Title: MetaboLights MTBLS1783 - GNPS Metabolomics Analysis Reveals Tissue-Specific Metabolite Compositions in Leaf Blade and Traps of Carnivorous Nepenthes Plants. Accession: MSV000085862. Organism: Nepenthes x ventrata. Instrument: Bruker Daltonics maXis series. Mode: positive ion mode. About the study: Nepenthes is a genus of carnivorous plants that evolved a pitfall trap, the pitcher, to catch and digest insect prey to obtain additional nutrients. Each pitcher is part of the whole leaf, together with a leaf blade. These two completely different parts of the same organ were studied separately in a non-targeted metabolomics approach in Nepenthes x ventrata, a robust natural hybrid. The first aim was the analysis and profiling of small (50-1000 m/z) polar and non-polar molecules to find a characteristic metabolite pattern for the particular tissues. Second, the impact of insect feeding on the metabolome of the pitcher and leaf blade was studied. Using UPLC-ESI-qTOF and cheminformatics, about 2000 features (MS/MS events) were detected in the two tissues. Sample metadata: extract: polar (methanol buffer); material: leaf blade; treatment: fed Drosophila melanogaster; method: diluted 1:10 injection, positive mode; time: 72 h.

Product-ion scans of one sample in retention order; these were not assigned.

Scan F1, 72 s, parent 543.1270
# strong
543.1340
# weak
99.0438 165.0132 204.9794 208.8863 241.0353 242.9473 381.0801 436.0767 455.0824 476.1349

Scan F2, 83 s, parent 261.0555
# strong
229.0323 261.0560
# weak
83.0097 87.0011 112.0113 143.0320 147.0296 152.9764 156.0411 167.9659 169.0139 181.9619 189.0002 211.0201 230.0339 244.0480

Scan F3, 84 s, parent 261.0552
# strong
229.0321 261.0558
# weak
54.9494 97.0304 130.0515 136.0411 139.0362 147.0018 156.0389 161.0480 170.0149 178.0461 201.0359 230.0313 243.0479

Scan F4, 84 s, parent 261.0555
# strong
229.0317 261.0576
# weak
104.9913 111.0016 114.9490 115.9530 132.9597 139.0347 143.0335 151.9766 169.0110 172.0325 180.9611 187.0188 190.9863 193.0080 201.0370 230.0362 242.0601 243.0468

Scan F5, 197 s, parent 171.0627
# strong
65.0395 68.9978 83.0492 111.0435 139.0385
# weak
53.0419 55.0157 55.0518 78.9995 81.0337 84.9605 91.0047 96.0235 107.9512 112.0492 121.0399 139.0008 139.0625 140.0424 148.9812 155.0397 156.0357

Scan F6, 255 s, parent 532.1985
# strong
191.0704
# weak
85.0278 109.0279 145.1030 173.0629 174.0699 176.0416 177.0262 189.0506 190.0592 191.0992 192.0725 203.0735 215.0683 227.0618 229.0851 239.0677 257.0765 317.1030 335.1132 345.9665 353.1258

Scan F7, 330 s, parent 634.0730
# strong
314.9899 343.9973 345.0030
# weak
107.0827 139.0392 204.9648 222.9653 234.9945 245.9549 289.2611 302.9820 327.9945 347.0048 356.9885 362.0085 482.0327 482.1202 483.0347 497.0445 499.0544 514.0779 616.0605

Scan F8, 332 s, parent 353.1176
# strong
191.0706
# weak
127.0774 134.9572 163.0776 163.1451 192.0736 217.0502 233.0847 234.0473 291.0496 337.0564

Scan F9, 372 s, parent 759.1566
# strong
262.9974 302.9948 303.9970 305.0142 341.0098 407.0408 408.0448 435.0528 597.1125 759.1518
# weak
197.0567 241.2080 260.9819 261.9892 270.9836 272.9968 274.0011 347.0175 407.0852 409.0450 418.0378 598.1078

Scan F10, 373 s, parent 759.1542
# strong
260.9823 302.9955 341.0099 342.0118 407.0427 408.0479 597.1055
# weak
158.9747 271.9855 273.9941 278.9949 305.0111 319.0187 330.0138 331.0262 353.0069 417.0351 418.0414 435.0562 436.0556 598.1107 759.1569

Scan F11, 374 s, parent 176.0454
# strong
176.0473
# weak
76.0311 78.0456 91.0531 102.0450 102.0661 103.0499 119.0491 120.0602 121.0379 135.0143 147.0422 148.0498

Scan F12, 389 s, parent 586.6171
# strong
123.0449 153.0184
# weak
110.0306 111.0090 135.0458 139.0459 153.0576 154.0236 154.0387 164.0376 247.0628 275.0496 283.0520 289.0678 313.0761 340.0692 349.0793 351.0557 390.9988 435.1085 499.1040 579.1025

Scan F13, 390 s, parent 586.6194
# strong
123.0421 153.0175
# weak
127.0359 129.0683 136.0466 139.0405 154.0207 163.0391 222.0622 227.0706 247.0576 259.0612 271.0617 283.0583 284.0646 289.0686 309.0409 311.0519 340.0709 358.0620 427.1010 434.0930

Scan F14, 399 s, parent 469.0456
# strong
153.0188
# weak
143.0324 204.9708 206.0124 229.0466 234.9484 239.9286 240.9952 242.0576 247.9843 254.9941 259.9829 268.0282 298.9618 306.9747 312.9753 331.9901 334.9789 338.9713 342.9944 386.0095 464.0225

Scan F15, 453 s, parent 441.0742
# strong
139.0398 153.0190
# weak
79.0170 123.0431 151.0370 153.0493 153.0703 153.0937 154.0259 155.0537 165.0529 179.0354 197.0575 229.0498 247.0599 271.0559 287.0547 331.0471

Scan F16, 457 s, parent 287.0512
# strong
287.0555
# weak
77.0370 79.0540 93.0033 105.0322 115.0539 120.0225 121.0267 125.0212 129.0686 135.0426 139.0531 151.9747 153.0183 155.0618 157.0624 171.0856 173.0628 185.0563 187.9094 230.0548 259.0547

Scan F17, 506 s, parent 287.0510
# strong
287.0546
# weak
77.0391 79.0535 93.0319 95.0479 107.0486 119.0856 121.0399 121.0971 128.0611 139.0381 139.8842 153.0166 155.0593 157.0641 213.0564 229.8756 241.0486

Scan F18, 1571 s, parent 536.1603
# strong
73.0461 147.0656 149.0445 281.0503 282.2784 283.0504 299.0597 415.0319 503.1096
# weak
89.0637 148.0704 167.0543 207.0321 244.1526 262.2507 281.2920 282.0515 326.9657 341.0193 410.9711 417.0398 504.1026

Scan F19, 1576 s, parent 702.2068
# strong
73.0460 91.0569 207.0328 223.0626 225.0408 267.0027 281.0508 297.0829 341.0194 355.0725 356.0674 371.0996 372.1034 429.0857 445.1184
# weak
147.0637 225.0636 299.0595 357.0650 373.0992 430.0859 446.1243

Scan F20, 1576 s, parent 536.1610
# strong
73.0468 147.0651 149.0441 207.0322 281.0501 282.0545 282.2803 299.0602 415.0365 503.1095
# weak
91.0583 221.0833 223.0626 265.0194 281.2932 283.0488 283.2830 300.0607 326.9683 344.9728 504.1101 519.1400

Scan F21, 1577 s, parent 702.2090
# strong
73.0463 147.0644 223.0631 266.9944 281.0524 285.0124 297.0793 341.0198 355.0711 371.0996 372.1022 429.0865 445.1209
# weak
225.0656 226.0417 267.9999 268.9989 299.0627 356.0648 359.0270 430.0889 446.1226

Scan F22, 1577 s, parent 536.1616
# strong
73.0470 147.0655 149.0454 167.0546 281.0510 282.2791 299.0612 503.1100
# weak
91.0578 207.0299 221.0844 222.0853 239.0974 265.0218 282.0499 283.0477 300.0631 326.9643 327.9683 359.0251 415.0343 519.1411

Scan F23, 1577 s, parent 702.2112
# strong
73.0476 207.0332 223.0637 266.9991 281.0501 299.0579 341.0179 355.0705 359.0352 371.1010 372.0968 445.1210
# weak
147.0638 149.0465 151.0425 224.0635 269.0015 285.0135 297.0810 356.0800 373.0945 429.0835

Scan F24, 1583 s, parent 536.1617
# strong
73.0468 147.0656 149.0442 281.0502 282.0532 282.2798 299.0602 503.1044
# weak
148.0676 167.0541 207.0337 221.0829 265.0193 283.0480 299.3029 300.0629 326.9670 344.9726 415.0363 504.1068 505.1015 519.1409

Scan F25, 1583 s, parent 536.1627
# strong
73.0469 147.0654 149.0441 281.0508 282.2778 299.0601 503.1094
# weak
91.0577 148.0694 167.0547 207.0304 221.0843 239.0951 265.0196 282.0515 283.0445 326.9627 341.0166 415.0359 504.1071 505.0984 519.1379

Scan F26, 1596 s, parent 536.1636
# strong
73.0462 147.0656 149.0441 281.0513 282.2802 299.0615 503.1053
# weak
91.0577 148.0657 167.0547 221.0838 223.0610 265.0228 282.0526 283.0438 283.2810 300.0595 326.9690 415.0376 505.1048 519.1358 536.1625

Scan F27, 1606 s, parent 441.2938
# strong
45.0325 57.0703 89.0591 95.0852 99.0829 101.0591 108.0905 109.0993 127.0903 137.0612 137.1336 145.1033 154.9811 169.1572 239.1452 240.1509 309.2272 315.1577 347.9822 381.1996 404.3402 439.3587

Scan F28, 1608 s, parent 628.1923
# strong
73.0465 223.0635 281.0515 355.0697 371.1019 372.0992
# weak
91.0570 149.0462 207.0328 224.0643 225.0427 266.9985 268.0003 268.9913 282.0531 285.0103 297.0821 299.0609 356.0714 373.0983 445.1251 446.1209

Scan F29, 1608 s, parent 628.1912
# strong
73.0462 91.0567 207.0337 223.0642 266.9987 281.0528 355.0701 371.1013 372.1010
# weak
149.0431 167.0556 224.0653 225.0436 282.0492 285.0102 299.0614 341.0185 342.0177 373.0971 429.0840 445.1233 446.1249

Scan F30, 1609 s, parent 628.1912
# strong
73.0469 207.0313 223.0636 266.9989 281.0508 355.0702 371.1000 372.1038
# weak
91.0572 149.0452 224.0612 225.0402 282.0490 285.0097 297.0792 298.0845 299.0614 341.0198 356.0707 357.0699 373.0973 445.1195

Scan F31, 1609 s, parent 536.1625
# strong
73.0458 147.0676 281.0527 282.2791 299.0629 503.1050
# weak
45.0558 73.0587 109.1006 149.0450 167.0555 205.0582 265.0197 267.1213 281.2941 283.2816 326.9629 344.9720 415.0339 504.1190 505.1136 519.1467

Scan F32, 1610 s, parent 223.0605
# strong
73.0471 191.0001 207.0323 208.0325
# weak
45.0173 91.0573 95.0577 104.9989 115.0037 118.9962 133.0113 137.0087 151.0227 156.9892 160.9494 162.9663 177.9548 192.0052 196.9749 207.1853 209.0098 210.0102

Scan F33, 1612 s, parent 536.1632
# strong
147.0668 149.0426 167.0546 281.0489 282.2794 299.0631 300.0616 503.1043
# weak
73.0467 91.0592 144.8414 205.1545 265.0169 280.9874 281.3014 282.0546 299.3023 301.0574 326.9647 344.9785 415.0364 505.0953

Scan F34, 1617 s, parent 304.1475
# strong
237.1196
# weak
161.0686 166.0645 178.0591 181.0612 181.0839 186.0728 187.0754 193.0750 193.8190 194.0798 194.1454 200.0851 207.0844 208.0992 222.0982 230.1290 238.1240 244.1277 249.1169 252.1129 274.1321

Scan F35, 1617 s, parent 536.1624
# strong
281.0486 282.2769 299.0632
# weak
61.0781 73.0476 91.0591 95.0860 100.0848 137.0951 147.0635 149.0435 167.0560 207.0324 221.0876 281.0750 281.2952 299.3072 417.0327 503.1096 517.3252 519.1411 520.1542

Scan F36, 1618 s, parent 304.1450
# strong
237.1201
# weak
127.0402 130.0662 132.0801 187.0804 192.0632 193.0091 193.0759 199.0821 200.0807 207.0733 208.0982 215.0812 216.1113 238.1238 244.1284 245.1297 249.1185 258.1224 266.1439 274.1438 275.1515

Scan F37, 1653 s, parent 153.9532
# strong
71.9288 148.9786
# weak
46.0361 66.9495 67.9354 72.9389 84.9415 108.9582 112.9536 112.9707 117.9464 125.9389 125.9600 149.9055

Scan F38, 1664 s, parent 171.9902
# strong
71.9291 89.9382 112.9568 125.9629 130.9647 148.9763
# weak
72.9387 90.9013 90.9379 97.9916 99.9976 107.9495 108.9135 108.9577 119.9602 122.9670 130.0065 131.9736 135.9708 149.9373 150.0134 168.9240
